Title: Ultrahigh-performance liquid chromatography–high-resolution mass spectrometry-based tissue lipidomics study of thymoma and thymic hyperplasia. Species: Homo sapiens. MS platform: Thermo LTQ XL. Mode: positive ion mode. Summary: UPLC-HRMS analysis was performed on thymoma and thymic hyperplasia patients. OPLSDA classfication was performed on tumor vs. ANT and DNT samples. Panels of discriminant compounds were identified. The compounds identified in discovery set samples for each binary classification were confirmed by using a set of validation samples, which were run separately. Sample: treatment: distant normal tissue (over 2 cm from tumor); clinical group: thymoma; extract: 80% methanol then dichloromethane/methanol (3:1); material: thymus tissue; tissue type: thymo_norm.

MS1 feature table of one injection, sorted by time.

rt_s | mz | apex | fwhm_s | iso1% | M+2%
993 | 879.681 | 3.6e3 | 6 | - | -
993 | 708.719 | 3.5e3 | 7 | - | -
993 | 166.086 | 3.5e3 | 14 | - | -
993 | 934.779 | 2.9e3 | 4 | - | -
994 | 948.799 | 7.2e4 | 7 | 60 | -
994 | 824.769 | 5.4e3 | 4 | 75 | -
994 | 1166.950 | 4.2e3 | 7 | 64 | 62
994 | 738.696 | 4.1e3 | 14 | - | -
994 | 464.372 | 4.1e3 | 14 | - | -
994 | 304.299 | 3.7e3 | 14 | - | -
994 | 759.220 | 3.2e3 | 20 | - | -
994 | 943.710 | 3.0e3 | 7 | - | -
994 | 218.211 | 2.8e3 | 6 | - | -
994 | 223.075 | 2.6e3 | 10 | - | -
995 | 102.533 | 3.3e4 | 5 | - | -
995 | 976.829 | 2.3e4 | 6 | 68 | 27
995 | 102.645 | 1.7e4 | 5 | - | -
995 | 927.737 | 1.0e4 | 5 | 57 | -
995 | 1140.934 | 6.1e3 | 7 | 54 | -
995 | 925.777 | 4.9e3 | 17 | - | -
995 | 944.714 | 4.7e3 | 6 | - | -
995 | 250.971 | 4.6e3 | 11 | - | -
995 | 116.081 | 3.9e3 | 8 | - | -
995 | 112.050 | 3.5e3 | 33 | - | -
995 | 236.112 | 2.6e3 | 16 | - | -
996 | 352.247 | 4.0e3 | 30 | - | -
996 | 429.338 | 4.0e3 | 4 | - | -
996 | 300.201 | 3.5e3 | 9 | - | -
997 | 799.676 | 1.2e4 | 9 | 55 | -
997 | 938.815 | 6.5e3 | 12 | - | -
997 | 886.762 | 6.2e3 | 7 | - | -
997 | 815.653 | 4.2e3 | 4 | - | -
997 | 1172.392 | 4.1e3 | 4 | - | -
997 | 132.065 | 3.4e3 | 9 | - | -
997 | 152.070 | 2.9e3 | 10 | - | -
998 | 1142.362 | 1.7e4 | 7 | 105 | 94
998 | 825.761 | 8.3e3 | 5 | - | -
998 | 502.314 | 7.8e3 | 52 | - | -
999 | 820.767 | 2.5e4 | 7 | 64 | -
999 | 820.715 | 2.4e4 | 9 | 54 | -
999 | 102.129 | 7.4e3 | 10 | - | -
1000 | 851.708 | 3.9e4 | 8 | 55 | 17
1000 | 825.692 | 2.2e4 | 11 | 70 | 25
1000 | 841.667 | 1.1e4 | 7 | 57 | -
1000 | 121.119 | 7.1e3 | 24 | - | -
1000 | 205.187 | 7.1e3 | 7 | - | -
1000 | 930.846 | 6.8e3 | 4 | - | -
1001 | 823.743 | 4.9e4 | 5 | - | -
1001 | 847.786 | 3.2e4 | 6 | 50 | -
1001 | 797.728 | 1.9e4 | 6 | - | -
1001 | 867.682 | 1.5e4 | 10 | 63 | -
1001 | 211.691 | 1.1e4 | 6 | - | -
1001 | 198.683 | 9.0e3 | 8 | - | -
1001 | 211.942 | 7.8e3 | 5 | - | -
1001 | 196.723 | 6.8e3 | 11 | - | -
1001 | 118.122 | 4.2e3 | 22 | - | -
1002 | 872.668 | 2.1e4 | 6 | - | -
1002 | 198.689 | 1.7e4 | 10 | - | -
1002 | 916.791 | 9.3e3 | 12 | - | -
1002 | 873.039 | 8.0e3 | 6 | - | -
1002 | 151.061 | 4.8e3 | 16 | - | -
1002 | 228.196 | 4.4e3 | 15 | - | -
1002 | 186.148 | 4.4e3 | 13 | - | -
1003 | 218.195 | 2.6e4 | 7 | 25 | -
1003 | 218.446 | 1.4e4 | 6 | - | -
1003 | 873.024 | 1.1e4 | 5 | - | -
1003 | 950.793 | 1.1e4 | 12 | - | -
1003 | 873.656 | 9.8e3 | 7 | - | -
1003 | 882.754 | 9.8e3 | 5 | - | -
1003 | 899.653 | 9.3e3 | 4 | - | -
1003 | 198.697 | 9.3e3 | 8 | - | -
1003 | 939.805 | 8.1e3 | 6 | - | -
1003 | 936.796 | 7.9e3 | 12 | 86 | -
1003 | 154.557 | 4.2e3 | 7 | - | -
1004 | 903.737 | 6.2e4 | 7 | 65 | 16
1004 | 103.093 | 5.8e4 | 8 | - | -
1004 | 196.802 | 3.6e4 | 8 | - | -
1004 | 893.695 | 2.8e4 | 9 | 65 | -
1004 | 954.845 | 2.7e4 | 7 | 70 | -
1004 | 273.493 | 2.4e4 | 6 | - | -
1004 | 224.699 | 2.1e4 | 6 | 33 | -
1004 | 429.323 | 1.3e4 | 6 | - | -
1004 | 855.741 | 1.3e4 | 7 | 73 | -
1004 | 224.950 | 1.2e4 | 6 | - | -
1004 | 618.223 | 1.1e4 | 6 | - | -
1004 | 231.116 | 8.1e3 | 115 | - | -
1004 | 196.883 | 7.2e3 | 10 | - | -
1004 | 315.422 | 7.0e3 | 6 | - | -
1004 | 432.236 | 6.5e3 | 14 | - | -
1004 | 794.787 | 6.0e3 | 7 | - | -
1004 | 218.321 | 5.8e3 | 4 | - | -
1004 | 982.878 | 5.4e3 | 7 | - | -
1004 | 162.148 | 5.0e3 | 10 | - | -
1005 | 919.711 | 3.0e4 | 7 | 63 | -
1005 | 898.855 | 2.8e4 | 6 | 48 | -
1005 | 910.781 | 2.6e4 | 8 | 74 | -
1005 | 898.699 | 2.6e4 | 6 | 61 | -
1005 | 898.662 | 1.3e4 | 7 | - | -
1005 | 198.691 | 1.3e4 | 5 | - | -
1005 | 899.888 | 1.1e4 | 6 | - | -
